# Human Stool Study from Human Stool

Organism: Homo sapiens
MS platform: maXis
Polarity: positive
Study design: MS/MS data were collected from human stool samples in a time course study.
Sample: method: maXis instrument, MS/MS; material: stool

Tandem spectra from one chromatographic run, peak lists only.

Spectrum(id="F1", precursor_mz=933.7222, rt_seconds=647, peaks=[(337.2098, 14.8), (355.2213, 20.3), (356.2236, 5.5), (373.2316, 12.0), (635.4669, 100.0), (636.4686, 42.8), (637.4749, 10.5)])

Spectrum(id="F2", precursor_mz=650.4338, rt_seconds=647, peaks=[(215.0616, 19.3), (321.2442, 55.1), (322.2481, 17.9), (349.2415, 27.4), (352.1784, 31.2), (353.1820, 41.9), (370.1957, 25.5), (371.1945, 100.0), (372.1972, 28.2), (373.1954, 34.7)])

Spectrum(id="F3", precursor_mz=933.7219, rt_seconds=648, peaks=[(337.2104, 9.8), (355.2216, 23.8), (373.2329, 11.6), (635.4666, 100.0), (636.4702, 38.1), (637.4705, 10.6)])

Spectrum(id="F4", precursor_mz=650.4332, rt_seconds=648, peaks=[(321.2446, 65.2), (322.2465, 18.8), (349.2402, 17.0), (352.1763, 33.2), (353.1834, 40.6), (355.1839, 19.6), (370.1962, 30.3), (371.1938, 100.0), (372.1967, 18.5), (373.1951, 35.2)])

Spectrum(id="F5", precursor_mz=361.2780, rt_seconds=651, peaks=[(123.1199, 16.7), (141.1334, 29.5), (159.1138, 15.6), (169.1216, 13.4), (189.1276, 13.8), (199.1305, 15.5), (321.2522, 16.6), (337.2101, 17.4), (355.2220, 27.5), (361.2758, 100.0)])

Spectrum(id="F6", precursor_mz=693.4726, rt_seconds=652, peaks=[(189.1222, 16.6), (198.1310, 30.7), (353.1817, 19.9), (358.2692, 100.0), (358.7700, 38.4), (359.2712, 22.4), (370.1865, 26.5), (371.1940, 46.5), (373.1923, 20.5), (388.1967, 26.4)])

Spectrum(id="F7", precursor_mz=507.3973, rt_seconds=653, peaks=[(98.9774, 32.7), (189.1257, 30.5), (198.1307, 58.4), (337.2094, 90.7), (355.2216, 100.0), (356.2261, 24.8), (358.2707, 50.9), (373.2353, 50.9), (377.2416, 23.7), (505.3651, 26.6)])

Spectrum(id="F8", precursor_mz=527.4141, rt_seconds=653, peaks=[(98.9771, 14.7), (189.1257, 78.2), (198.1320, 100.0), (341.3096, 28.7), (342.3161, 17.0), (358.2684, 85.7), (358.7704, 36.8), (359.2682, 22.6), (359.7793, 15.0), (377.2402, 23.8)])

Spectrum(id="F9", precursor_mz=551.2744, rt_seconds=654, peaks=[(423.2539, 7.4), (436.2299, 4.6), (451.2555, 7.2), (495.2818, 11.5), (496.2856, 7.4), (508.2534, 5.1), (523.2781, 40.8), (524.2817, 14.7), (536.2542, 6.4), (551.2736, 100.0)])

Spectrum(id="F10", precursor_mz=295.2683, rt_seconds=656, peaks=[(95.0514, 31.0), (105.0746, 8.5), (113.0624, 100.0), (114.0645, 6.8), (121.1048, 7.5), (133.1024, 7.3), (137.1367, 9.9), (141.1289, 8.5), (161.1396, 9.7), (295.2642, 17.3)])

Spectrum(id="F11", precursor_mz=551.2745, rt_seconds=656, peaks=[(423.2612, 5.2), (451.2583, 7.0), (495.2834, 19.9), (496.2841, 4.5), (508.2555, 3.8), (522.2668, 3.9), (523.2799, 42.6), (524.2819, 13.6), (525.2865, 7.0), (551.2744, 100.0)])

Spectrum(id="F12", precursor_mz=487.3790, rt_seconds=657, peaks=[(162.0946, 33.0), (208.0997, 21.1), (321.2792, 16.5), (337.2123, 56.8), (355.2202, 100.0), (356.2274, 25.2), (373.2301, 60.7), (374.2389, 26.1), (484.3490, 20.8), (485.3655, 26.1)])

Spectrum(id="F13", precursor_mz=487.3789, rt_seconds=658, peaks=[(162.0913, 28.1), (208.1018, 15.2), (209.1003, 12.0), (253.2627, 13.9), (337.2109, 32.4), (338.2167, 14.8), (355.2219, 100.0), (356.2224, 27.6), (373.2313, 47.8), (485.3691, 14.6)])

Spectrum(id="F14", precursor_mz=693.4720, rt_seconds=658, peaks=[(321.2446, 100.0), (322.2489, 37.3), (358.2650, 27.1), (371.1953, 58.1), (373.1939, 31.1), (391.2516, 32.6), (392.2569, 28.5), (395.2179, 28.6), (395.2807, 47.2), (399.2577, 44.9)])

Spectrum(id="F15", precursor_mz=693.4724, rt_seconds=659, peaks=[(215.0602, 42.7), (321.2445, 100.0), (322.2462, 66.3), (353.1803, 53.6), (355.1820, 46.2), (370.1882, 57.8), (371.1920, 52.8), (375.1962, 43.1), (394.3359, 59.8), (395.2798, 60.3)])

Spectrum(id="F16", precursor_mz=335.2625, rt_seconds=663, peaks=[(109.0665, 9.1), (122.0784, 9.1), (123.0835, 24.0), (135.0824, 7.5), (135.1192, 12.1), (149.0982, 9.8), (151.1143, 100.0), (152.1217, 14.2), (179.1434, 13.8), (335.2612, 11.1)])

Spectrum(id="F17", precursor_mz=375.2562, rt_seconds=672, peaks=[(113.0590, 15.0), (123.1186, 16.3), (145.1056, 11.4), (156.0868, 10.5), (167.0765, 10.4), (177.1307, 10.8), (181.1694, 10.7), (187.0272, 10.9), (296.1100, 10.4), (375.2566, 100.0)])

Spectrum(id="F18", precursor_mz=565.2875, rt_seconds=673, peaks=[(128.1073, 4.8), (151.0740, 3.6), (171.1243, 3.7), (211.1217, 6.0), (287.2022, 5.6), (304.3017, 3.6), (404.3612, 3.7), (477.2266, 3.8), (506.2803, 5.5), (565.2881, 100.0)])

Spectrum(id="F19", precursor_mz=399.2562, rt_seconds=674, peaks=[(108.0932, 24.2), (125.0248, 30.3), (145.1009, 25.8), (159.0094, 30.5), (159.1186, 25.0), (242.1302, 46.0), (244.1322, 25.5), (253.1365, 100.0), (265.1279, 38.5), (399.2532, 50.7)])

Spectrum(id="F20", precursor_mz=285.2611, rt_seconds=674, peaks=[(105.0711, 38.0), (173.1016, 28.7), (201.0955, 35.7), (201.1344, 26.8), (208.0999, 44.8), (223.1264, 100.0), (224.1323, 37.5), (232.1353, 43.3), (242.1338, 34.0), (253.1355, 61.5)])

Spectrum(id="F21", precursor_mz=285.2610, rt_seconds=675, peaks=[(145.0997, 54.9), (173.0974, 49.6), (200.0920, 45.8), (201.1314, 58.7), (209.1080, 47.6), (216.1165, 65.6), (220.0961, 59.4), (223.1270, 80.9), (230.1345, 60.1), (253.1367, 100.0)])

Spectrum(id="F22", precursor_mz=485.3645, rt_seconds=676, peaks=[(98.9868, 12.7), (105.0705, 12.2), (111.1420, 8.4), (123.0832, 11.6), (123.1273, 7.0), (208.1005, 18.5), (300.3353, 7.2), (482.4121, 7.1), (483.4088, 7.9), (485.3661, 100.0)])

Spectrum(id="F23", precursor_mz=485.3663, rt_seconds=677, peaks=[(112.0344, 12.0), (133.0900, 13.6), (155.0103, 18.1), (162.0907, 38.2), (208.0995, 60.9), (220.9877, 12.1), (270.1385, 11.7), (329.2798, 12.4), (483.3497, 17.2), (485.3661, 100.0)])

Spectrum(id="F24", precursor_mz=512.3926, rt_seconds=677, peaks=[(95.0860, 10.1), (142.0287, 100.0), (143.0326, 13.5), (147.1178, 15.0), (148.1248, 7.3), (161.1348, 10.9), (163.1502, 6.8), (215.1843, 6.8), (243.2164, 6.8), (369.3550, 25.6)])

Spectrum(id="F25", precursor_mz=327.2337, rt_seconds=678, peaks=[(56.9753, 10.7), (121.0212, 9.3), (123.1173, 10.0), (135.1225, 10.0), (189.0085, 8.8), (259.1927, 8.6), (283.2533, 8.8), (307.2402, 8.8), (325.2179, 14.4), (327.2352, 100.0)])

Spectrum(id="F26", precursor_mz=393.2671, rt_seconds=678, peaks=[(109.1050, 10.9), (135.1183, 12.2), (149.1365, 13.0), (232.1352, 16.5), (267.1661, 10.5), (303.1881, 11.1), (309.1529, 11.1), (333.2434, 25.3), (391.2519, 17.4), (393.2670, 100.0)])

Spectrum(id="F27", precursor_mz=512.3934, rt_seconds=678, peaks=[(142.0294, 100.0), (147.1189, 7.8), (149.1320, 7.5), (159.1262, 7.4), (161.1377, 8.6), (175.1498, 9.4), (203.1808, 7.8), (215.1835, 7.5), (341.3127, 17.2), (369.3555, 17.6)])

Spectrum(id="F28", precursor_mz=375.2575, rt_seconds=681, peaks=[(95.0903, 5.2), (107.0873, 6.8), (113.0638, 18.7), (120.0810, 6.1), (217.1940, 6.1), (273.2187, 6.3), (293.2516, 18.4), (315.2294, 7.1), (355.2458, 4.9), (375.2541, 100.0)])

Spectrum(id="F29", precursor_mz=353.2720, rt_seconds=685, peaks=[(95.0517, 33.8), (95.0889, 25.1), (107.0885, 17.2), (109.1057, 20.0), (113.0624, 100.0), (121.1007, 14.6), (267.1758, 17.3), (275.2376, 23.9), (293.2499, 54.2), (303.1862, 13.8)])

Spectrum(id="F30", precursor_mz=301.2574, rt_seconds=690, peaks=[(95.0516, 100.0), (105.0743, 60.4), (107.0507, 44.8), (128.0633, 54.3), (129.0705, 63.8), (131.0863, 31.8), (133.1033, 52.1), (143.0892, 41.4), (145.1053, 27.5), (147.1207, 44.2)])

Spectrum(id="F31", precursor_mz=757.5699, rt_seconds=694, peaks=[(375.2556, 4.3), (378.3365, 4.0), (379.2851, 13.5), (401.2715, 100.0), (402.2745, 35.0), (403.2762, 4.7)])

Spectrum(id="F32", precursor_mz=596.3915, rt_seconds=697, peaks=[(113.0613, 54.2), (175.1499, 23.5), (195.0316, 25.0), (301.2563, 100.0), (302.2606, 33.7), (333.1749, 88.1), (334.1819, 27.9), (407.2500, 25.8), (408.2458, 24.7), (435.2104, 40.3)])

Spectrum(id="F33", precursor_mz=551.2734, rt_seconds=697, peaks=[(423.2610, 2.9), (435.2251, 3.0), (463.2227, 2.9), (494.2369, 2.8), (495.2818, 9.1), (496.2838, 2.5), (523.2774, 28.4), (524.2809, 13.2), (525.2830, 2.5), (551.2733, 100.0)])

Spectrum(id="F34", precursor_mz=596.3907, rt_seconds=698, peaks=[(113.0628, 43.3), (147.1177, 37.7), (183.0354, 44.1), (191.0366, 51.0), (301.2561, 100.0), (333.1766, 72.9), (335.1746, 36.6), (407.2500, 44.1), (407.7528, 33.8), (435.2081, 52.2)])

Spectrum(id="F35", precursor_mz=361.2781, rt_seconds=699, peaks=[(95.0518, 100.0), (95.0879, 28.4), (107.0508, 41.5), (119.0884, 31.0), (131.0866, 55.8), (135.1189, 32.1), (145.1032, 25.6), (157.1033, 32.0), (165.1285, 25.2), (301.2555, 24.8)])

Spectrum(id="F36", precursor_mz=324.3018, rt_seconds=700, peaks=[(93.0751, 87.1), (95.0884, 77.7), (107.0862, 75.7), (109.1014, 100.0), (119.0882, 75.2), (125.0626, 54.0), (133.1036, 61.9), (205.2018, 63.8), (306.2850, 60.9), (324.2982, 57.4)])

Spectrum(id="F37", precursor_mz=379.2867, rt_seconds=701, peaks=[(95.0516, 36.3), (107.0865, 15.8), (113.0622, 100.0), (121.1037, 20.8), (131.0868, 22.6), (135.1188, 17.0), (139.0789, 17.6), (145.1041, 16.4), (157.1020, 14.9), (219.2140, 21.5)])

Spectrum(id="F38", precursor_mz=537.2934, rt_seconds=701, peaks=[(422.2536, 2.8), (436.2680, 4.1), (437.2763, 9.3), (463.2544, 2.9), (508.2542, 4.3), (509.2979, 37.8), (510.3001, 12.4), (511.3009, 4.7), (522.2700, 8.3), (537.2932, 100.0)])

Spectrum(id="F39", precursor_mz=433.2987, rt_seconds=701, peaks=[(93.8856, 17.1), (121.1021, 21.0), (147.1210, 16.5), (149.0988, 78.8), (150.0985, 20.6), (165.0911, 21.6), (173.0108, 21.2), (184.0326, 16.9), (189.1293, 37.5), (433.2987, 100.0)])

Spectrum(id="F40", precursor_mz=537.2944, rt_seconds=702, peaks=[(422.2531, 4.2), (437.2766, 10.7), (438.2780, 3.5), (449.2397, 3.0), (508.2543, 5.1), (509.2979, 41.2), (510.3008, 14.7), (511.3045, 4.2), (522.2709, 7.4), (537.2944, 100.0)])

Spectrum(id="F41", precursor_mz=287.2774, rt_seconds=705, peaks=[(91.0567, 64.2), (105.0728, 86.4), (109.1058, 73.2), (119.0859, 62.6), (121.1041, 61.7), (133.0996, 71.1), (135.0813, 85.9), (147.1172, 100.0), (159.1165, 89.4), (185.1364, 65.1)])

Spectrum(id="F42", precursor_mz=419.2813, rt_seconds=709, peaks=[(84.0353, 9.3), (109.1057, 9.8), (145.0186, 12.1), (147.1200, 10.4), (165.0935, 100.0), (173.1320, 15.6), (182.1952, 9.1), (247.0961, 14.0), (397.0894, 9.7), (419.2812, 21.5)])

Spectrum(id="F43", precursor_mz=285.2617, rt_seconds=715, peaks=[(93.0745, 67.5), (133.1033, 100.0), (135.0810, 52.9), (135.1167, 56.2), (149.1361, 53.8), (159.1187, 47.5), (163.1124, 52.1), (177.1291, 60.8), (215.1819, 51.3), (243.2400, 75.8)])

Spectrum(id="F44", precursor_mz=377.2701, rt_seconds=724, peaks=[(105.0727, 23.1), (109.0998, 26.8), (147.1194, 40.0), (177.0483, 19.8), (191.1788, 27.7), (193.0573, 20.7), (267.1311, 19.5), (303.2669, 23.4), (372.2466, 21.7), (377.2711, 100.0)])

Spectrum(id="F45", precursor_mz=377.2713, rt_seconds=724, peaks=[(113.0629, 14.3), (121.0691, 8.7), (125.0223, 8.7), (133.1007, 9.9), (190.1360, 8.0), (245.2261, 7.4), (295.2654, 10.9), (296.2738, 8.0), (334.1779, 9.1), (377.2712, 100.0)])

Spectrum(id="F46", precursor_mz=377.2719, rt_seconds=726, peaks=[(95.0536, 6.7), (107.0542, 4.6), (113.0625, 29.2), (119.0937, 4.8), (125.0214, 14.5), (135.1167, 4.7), (163.1476, 6.1), (197.0126, 5.0), (295.2680, 12.0), (377.2710, 100.0)])

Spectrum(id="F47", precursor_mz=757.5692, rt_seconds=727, peaks=[(377.2720, 96.6), (378.2740, 23.5), (403.2878, 100.0), (404.2909, 29.7), (405.2933, 4.2)])

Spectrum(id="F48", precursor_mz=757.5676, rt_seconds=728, peaks=[(184.0746, 4.7), (377.2710, 90.6), (378.2736, 25.1), (379.2771, 4.2), (403.2874, 100.0), (404.2899, 29.2), (405.2932, 4.7)])

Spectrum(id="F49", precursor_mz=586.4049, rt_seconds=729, peaks=[(113.0628, 30.1), (169.0332, 20.3), (277.2557, 100.0), (278.2614, 24.0), (295.2660, 49.5), (309.1832, 19.0), (321.2805, 22.6), (322.2932, 20.9), (396.2235, 23.6), (437.2263, 25.6)])

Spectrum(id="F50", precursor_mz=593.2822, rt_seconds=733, peaks=[(210.1291, 9.5), (377.2155, 11.5), (377.2451, 7.9), (489.2792, 8.7), (489.4017, 7.9), (533.2572, 11.3), (534.2802, 10.2), (591.2717, 8.2), (591.4667, 8.3), (593.2840, 100.0)])

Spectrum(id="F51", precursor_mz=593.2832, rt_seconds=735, peaks=[(104.1062, 15.3), (223.0284, 12.1), (277.2543, 14.0), (326.1672, 11.6), (531.2331, 13.8), (533.2589, 12.2), (534.2700, 14.0), (591.2714, 11.8), (591.4042, 12.9), (593.2844, 100.0)])

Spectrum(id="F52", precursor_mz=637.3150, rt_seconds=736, peaks=[(147.1188, 15.8), (337.0279, 35.8), (393.0924, 41.5), (469.1220, 9.6), (525.1863, 37.1), (526.1921, 18.4), (581.2510, 100.0), (582.2533, 35.3), (583.2585, 10.6), (637.3126, 30.2)])

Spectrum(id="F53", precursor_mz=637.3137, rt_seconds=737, peaks=[(147.1189, 15.2), (337.0276, 42.9), (393.0899, 44.1), (394.0938, 7.5), (469.1229, 10.7), (525.1859, 50.7), (526.1929, 13.2), (581.2508, 100.0), (582.2524, 37.1), (637.3120, 33.8)])

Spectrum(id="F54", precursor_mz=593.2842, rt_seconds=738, peaks=[(461.2365, 4.1), (463.2523, 3.6), (464.2563, 3.4), (505.2338, 3.8), (507.2500, 3.6), (533.2601, 21.4), (534.2645, 5.1), (535.2753, 13.8), (536.2760, 8.4), (593.2838, 100.0)])

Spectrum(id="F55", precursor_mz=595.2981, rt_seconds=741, peaks=[(138.0605, 4.8), (447.2246, 4.9), (461.2341, 5.2), (462.2426, 5.1), (533.2616, 19.6), (534.2617, 9.3), (535.2749, 23.2), (536.2819, 7.4), (593.2826, 84.6), (595.2973, 100.0)])

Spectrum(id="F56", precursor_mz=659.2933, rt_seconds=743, peaks=[(105.0743, 5.6), (106.0730, 7.1), (166.0917, 7.1), (301.2176, 6.6), (319.1743, 11.2), (335.2136, 5.3), (335.2584, 7.8), (337.1671, 5.9), (357.2814, 5.7), (659.2946, 100.0)])

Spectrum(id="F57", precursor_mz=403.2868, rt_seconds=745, peaks=[(95.0512, 3.8), (111.1183, 3.5), (113.0603, 12.2), (137.0616, 42.8), (138.0662, 5.1), (151.0767, 3.4), (163.0748, 5.9), (177.0917, 25.3), (191.1086, 7.3), (403.2860, 100.0)])

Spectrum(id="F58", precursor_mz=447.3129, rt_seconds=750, peaks=[(109.1037, 7.8), (149.0997, 12.9), (151.0762, 24.1), (152.0816, 8.9), (165.0920, 39.5), (191.1111, 8.7), (379.2905, 11.5), (387.2872, 11.3), (445.3007, 7.4), (447.3134, 100.0)])

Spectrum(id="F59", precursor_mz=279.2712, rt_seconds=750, peaks=[(105.0722, 11.0), (121.0327, 16.6), (121.1039, 15.9), (135.0827, 11.9), (143.0090, 11.0), (149.0255, 100.0), (150.0289, 18.1), (156.8909, 15.9), (189.0078, 12.2), (279.2688, 15.9)])

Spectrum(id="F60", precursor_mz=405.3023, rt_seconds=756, peaks=[(104.0601, 9.9), (166.0933, 10.8), (193.0769, 10.8), (233.1129, 9.4), (340.2219, 14.9), (360.3249, 23.6), (361.3267, 27.3), (369.2646, 11.2), (403.2898, 51.5), (405.2986, 100.0)])

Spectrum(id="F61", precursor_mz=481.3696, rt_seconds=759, peaks=[(135.1151, 19.7), (187.0698, 18.8), (266.9669, 22.4), (274.9572, 19.0), (304.9774, 19.8), (308.9697, 23.3), (322.2539, 20.5), (366.0284, 24.0), (479.3104, 19.3), (481.3718, 100.0)])

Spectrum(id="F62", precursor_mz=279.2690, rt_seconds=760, peaks=[(91.0569, 12.3), (117.0715, 14.2), (140.9885, 11.2), (148.9988, 14.0), (149.0262, 100.0), (150.0285, 18.8), (150.0513, 11.3), (169.0185, 13.3), (192.9165, 12.0), (209.0836, 11.3)])

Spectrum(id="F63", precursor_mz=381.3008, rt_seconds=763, peaks=[(142.9996, 48.6), (153.0226, 36.4), (170.9978, 98.5), (174.9919, 92.5), (184.9873, 40.6), (185.0135, 90.6), (187.0070, 43.9), (189.0077, 100.0), (199.0026, 38.2), (199.0276, 70.3)])

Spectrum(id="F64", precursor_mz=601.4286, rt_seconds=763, peaks=[(145.1034, 27.0), (157.1043, 30.3), (165.0944, 48.1), (181.1250, 22.4), (221.1565, 100.0), (222.1599, 26.4), (299.2005, 25.1), (340.2429, 28.6), (352.2435, 19.8), (440.2943, 32.0)])

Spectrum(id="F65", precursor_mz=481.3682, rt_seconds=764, peaks=[(151.0073, 36.2), (186.0697, 32.8), (260.9349, 27.1), (276.9858, 30.0), (288.9813, 34.4), (290.9662, 33.3), (298.9924, 28.4), (319.2621, 76.2), (320.2703, 29.7), (481.3678, 100.0)])

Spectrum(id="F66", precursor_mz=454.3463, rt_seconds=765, peaks=[(119.0866, 9.1), (120.0821, 13.1), (128.1067, 13.3), (151.0773, 18.0), (172.0499, 38.3), (173.0557, 14.2), (235.2395, 9.1), (257.0934, 9.0), (305.2792, 11.9), (454.3451, 100.0)])

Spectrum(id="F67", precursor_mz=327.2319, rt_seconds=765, peaks=[(119.0845, 11.4), (140.9922, 14.0), (165.1159, 11.7), (188.0143, 13.5), (207.1243, 12.2), (217.8906, 14.5), (220.8708, 18.7), (250.2174, 11.7), (325.2159, 14.5), (327.2321, 100.0)])

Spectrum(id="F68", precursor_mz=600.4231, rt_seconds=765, peaks=[(115.0892, 33.2), (119.0894, 26.0), (145.1030, 25.9), (163.1152, 36.2), (165.0931, 42.3), (203.1434, 23.8), (221.1548, 100.0), (340.2426, 33.4), (440.3014, 42.3), (520.3525, 26.5)])

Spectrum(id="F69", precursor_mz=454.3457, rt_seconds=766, peaks=[(120.0824, 7.0), (172.0510, 15.6), (181.0536, 7.7), (185.0040, 12.0), (305.2800, 20.3), (305.3537, 8.1), (313.2015, 7.0), (395.2882, 8.3), (452.5175, 7.4), (454.3492, 100.0)])

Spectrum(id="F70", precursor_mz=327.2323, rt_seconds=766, peaks=[(123.1181, 9.1), (150.1330, 9.4), (170.9962, 9.5), (173.1369, 9.8), (192.8761, 10.7), (230.8610, 10.5), (245.8860, 13.3), (248.2562, 10.1), (325.2136, 10.9), (327.2336, 100.0)])

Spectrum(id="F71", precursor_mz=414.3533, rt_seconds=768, peaks=[(123.0814, 9.0), (151.0770, 100.0), (152.0812, 10.9), (163.1153, 4.7), (176.0872, 6.0), (177.0928, 7.5), (191.1099, 36.0), (205.1221, 4.9), (219.1427, 4.1), (335.2657, 4.4)])

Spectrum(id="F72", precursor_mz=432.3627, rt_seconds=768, peaks=[(137.0599, 10.9), (138.0732, 9.5), (150.0701, 28.4), (151.0765, 96.1), (152.0835, 15.3), (164.0842, 14.3), (177.0943, 30.0), (191.1088, 43.8), (414.3541, 100.0), (415.3582, 24.4)])

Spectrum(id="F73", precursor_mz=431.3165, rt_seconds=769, peaks=[(135.0803, 10.7), (150.0695, 25.5), (151.0764, 100.0), (152.0823, 18.6), (177.0903, 22.0), (189.0924, 13.6), (191.1081, 49.9), (414.3519, 53.1), (415.3600, 23.1), (431.3186, 32.7)])

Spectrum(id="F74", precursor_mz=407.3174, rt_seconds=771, peaks=[(151.0754, 19.3), (158.9964, 21.1), (167.0363, 18.2), (169.0222, 33.4), (174.9915, 29.8), (187.0044, 25.4), (189.0109, 21.1), (191.1040, 18.9), (405.3019, 37.8), (407.3164, 100.0)])

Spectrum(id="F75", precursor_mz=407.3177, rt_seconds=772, peaks=[(143.0058, 16.0), (170.9977, 17.5), (177.0941, 17.2), (183.0290, 16.0), (189.0075, 22.2), (189.0299, 14.6), (195.0686, 17.0), (360.3275, 28.6), (405.3068, 15.9), (407.3181, 100.0)])

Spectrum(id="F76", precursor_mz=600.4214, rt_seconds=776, peaks=[(119.0867, 45.3), (135.0832, 42.9), (145.1037, 52.8), (151.0780, 56.5), (163.1119, 37.9), (181.1275, 37.4), (203.1444, 49.8), (221.1554, 100.0), (325.2173, 40.7), (340.2456, 39.3)])

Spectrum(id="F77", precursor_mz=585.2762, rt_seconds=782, peaks=[(145.0975, 5.6), (159.1179, 4.7), (165.0893, 5.5), (175.1512, 4.0), (227.1172, 5.4), (271.1444, 4.5), (286.1327, 13.4), (299.1416, 100.0), (300.1450, 16.6), (300.2136, 4.2)])

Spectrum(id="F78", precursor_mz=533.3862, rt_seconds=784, peaks=[(131.0883, 7.2), (157.0163, 8.1), (203.0717, 7.7), (389.3048, 7.0), (407.3176, 100.0), (408.3198, 30.3), (409.3203, 8.1), (507.2656, 7.0), (509.3056, 7.1), (533.3812, 26.8)])

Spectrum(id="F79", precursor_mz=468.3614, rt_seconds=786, peaks=[(126.0244, 6.0), (165.0941, 7.8), (172.1312, 5.7), (186.0676, 21.0), (190.0867, 8.1), (191.1069, 7.6), (305.2828, 9.5), (465.3636, 6.6), (466.5377, 5.9), (468.3605, 100.0)])

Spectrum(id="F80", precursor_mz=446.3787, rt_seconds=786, peaks=[(149.0980, 16.8), (164.0846, 21.2), (165.0931, 100.0), (166.0968, 14.3), (177.0935, 11.7), (191.1087, 10.3), (203.1063, 7.4), (205.1241, 17.9), (428.3680, 26.1), (429.3736, 9.1)])

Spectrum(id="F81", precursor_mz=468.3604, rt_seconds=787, peaks=[(172.9953, 8.9), (186.0671, 21.9), (252.9253, 8.8), (269.1547, 8.8), (270.3169, 11.6), (280.3067, 8.6), (305.2833, 19.0), (306.2743, 9.3), (410.1217, 9.0), (468.3626, 100.0)])

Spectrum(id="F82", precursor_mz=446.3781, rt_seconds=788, peaks=[(149.0988, 12.9), (163.1122, 11.3), (164.0846, 18.7), (165.0926, 100.0), (166.0967, 13.5), (177.0907, 19.5), (191.1077, 17.9), (203.1074, 14.3), (205.1239, 15.6), (428.3689, 27.7)])

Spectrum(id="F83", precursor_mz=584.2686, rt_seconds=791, peaks=[(227.1195, 5.5), (286.1339, 23.1), (287.1389, 4.5), (297.1262, 4.8), (299.1422, 100.0), (300.1453, 19.0), (301.1551, 6.0), (584.2686, 4.8)])

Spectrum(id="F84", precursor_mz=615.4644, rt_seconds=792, peaks=[(121.1035, 5.7), (264.2692, 5.9), (329.2420, 6.2), (333.2047, 5.6), (335.2234, 18.5), (337.2368, 20.8), (338.2414, 12.2), (339.2502, 8.2), (613.4467, 22.2), (615.4655, 100.0)])

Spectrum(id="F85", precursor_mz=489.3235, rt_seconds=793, peaks=[(107.0888, 10.6), (121.1014, 22.7), (287.2742, 8.3), (305.2801, 11.2), (324.0471, 7.3), (429.3001, 43.1), (430.3009, 6.6), (487.3474, 8.4), (487.3970, 8.9), (489.3241, 100.0)])

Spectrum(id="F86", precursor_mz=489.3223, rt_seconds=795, peaks=[(135.1166, 15.0), (167.0343, 9.4), (181.1067, 9.4), (189.1597, 12.3), (201.1411, 9.0), (287.2708, 11.6), (429.3020, 28.2), (430.2934, 9.3), (487.4345, 9.3), (489.3218, 100.0)])

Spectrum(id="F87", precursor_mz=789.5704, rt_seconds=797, peaks=[(184.0744, 5.8), (295.1457, 5.5), (358.2790, 8.0), (397.2696, 8.9), (415.2870, 10.5), (416.3012, 5.5), (417.2857, 6.1), (467.2466, 8.0), (787.5524, 5.8), (789.5709, 100.0)])

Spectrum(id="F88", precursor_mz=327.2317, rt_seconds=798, peaks=[(91.0562, 11.8), (165.1133, 15.6), (173.0161, 12.2), (182.2265, 12.7), (207.1276, 14.9), (212.1294, 12.6), (227.1484, 13.5), (256.2672, 26.5), (285.2814, 22.7), (327.2303, 100.0)])

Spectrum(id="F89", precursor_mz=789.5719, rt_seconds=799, peaks=[(184.0760, 19.0), (277.0446, 7.8), (359.2832, 8.9), (401.2733, 10.1), (403.2721, 8.8), (451.2635, 9.8), (468.2482, 8.2), (787.5129, 7.6), (787.5631, 11.8), (789.5691, 100.0)])

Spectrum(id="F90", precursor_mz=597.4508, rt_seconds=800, peaks=[(189.1269, 15.9), (207.1000, 15.6), (247.1341, 33.6), (316.2029, 23.7), (317.2057, 19.8), (318.2231, 23.4), (319.2248, 22.9), (559.4757, 15.9), (595.4367, 47.5), (597.4510, 100.0)])

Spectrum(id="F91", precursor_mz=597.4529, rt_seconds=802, peaks=[(95.0887, 23.2), (139.1133, 22.8), (147.1154, 20.6), (179.1416, 22.4), (247.1275, 18.9), (316.2059, 30.5), (317.2056, 22.2), (318.2182, 27.6), (595.4370, 30.5), (597.4507, 100.0)])

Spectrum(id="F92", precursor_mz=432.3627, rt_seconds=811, peaks=[(135.0816, 7.8), (149.0263, 8.8), (151.0771, 44.4), (152.0824, 15.9), (163.0734, 6.9), (164.0853, 31.1), (177.0927, 8.1), (191.1080, 100.0), (192.1112, 11.0), (203.1081, 11.3)])

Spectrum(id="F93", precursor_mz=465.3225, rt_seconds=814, peaks=[(97.1014, 16.9), (126.0150, 10.4), (135.1170, 11.1), (185.0097, 11.7), (325.2787, 12.0), (327.2391, 11.2), (405.2988, 28.3), (406.2967, 14.1), (463.3295, 16.3), (465.3169, 100.0)])

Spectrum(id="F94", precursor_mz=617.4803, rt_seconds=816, peaks=[(165.0548, 33.7), (201.1270, 13.2), (205.1583, 12.6), (247.0948, 26.1), (257.1571, 36.1), (337.2409, 25.1), (339.1947, 13.3), (339.2523, 14.5), (615.4677, 31.9), (617.4774, 100.0)])

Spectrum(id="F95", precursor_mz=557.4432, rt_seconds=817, peaks=[(137.0636, 3.9), (151.9978, 4.5), (207.1390, 5.4), (208.2017, 4.1), (274.0221, 6.2), (305.0436, 4.5), (483.1033, 4.3), (537.6637, 5.7), (555.3937, 6.7), (557.4406, 100.0)])

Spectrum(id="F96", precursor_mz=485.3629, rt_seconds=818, peaks=[(105.0719, 22.7), (121.0994, 16.1), (137.0608, 75.9), (197.1382, 16.2), (219.1816, 12.7), (343.1858, 12.9), (439.3503, 16.4), (483.3508, 14.3), (483.4790, 16.1), (485.3605, 100.0)])

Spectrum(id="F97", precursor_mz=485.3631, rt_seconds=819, peaks=[(93.0720, 12.7), (137.0607, 42.4), (149.0979, 14.4), (167.0103, 19.1), (294.2909, 13.9), (300.1440, 13.2), (483.3461, 22.8), (483.3724, 14.6), (483.4843, 15.9), (485.3658, 100.0)])

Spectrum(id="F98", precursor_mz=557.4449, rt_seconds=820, peaks=[(123.1221, 5.8), (165.0924, 14.7), (206.1645, 6.4), (247.2011, 5.9), (261.0697, 6.0), (270.2805, 7.2), (347.3039, 5.9), (445.3704, 6.5), (555.4119, 11.1), (557.4419, 100.0)])

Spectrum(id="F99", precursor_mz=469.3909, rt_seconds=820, peaks=[(60.9814, 2.6), (151.1145, 2.4), (189.0218, 2.4), (303.1814, 2.5), (331.7244, 2.8), (344.3360, 2.6), (345.1258, 2.6), (362.2043, 2.4), (466.4809, 2.5), (469.3913, 100.0)])

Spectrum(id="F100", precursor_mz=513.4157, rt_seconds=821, peaks=[(159.1202, 4.3), (190.9774, 4.1), (214.1813, 4.3), (215.1336, 4.1), (256.2586, 5.6), (311.1497, 4.0), (323.2282, 3.9), (428.7944, 4.0), (511.3792, 10.0), (513.4156, 100.0)])
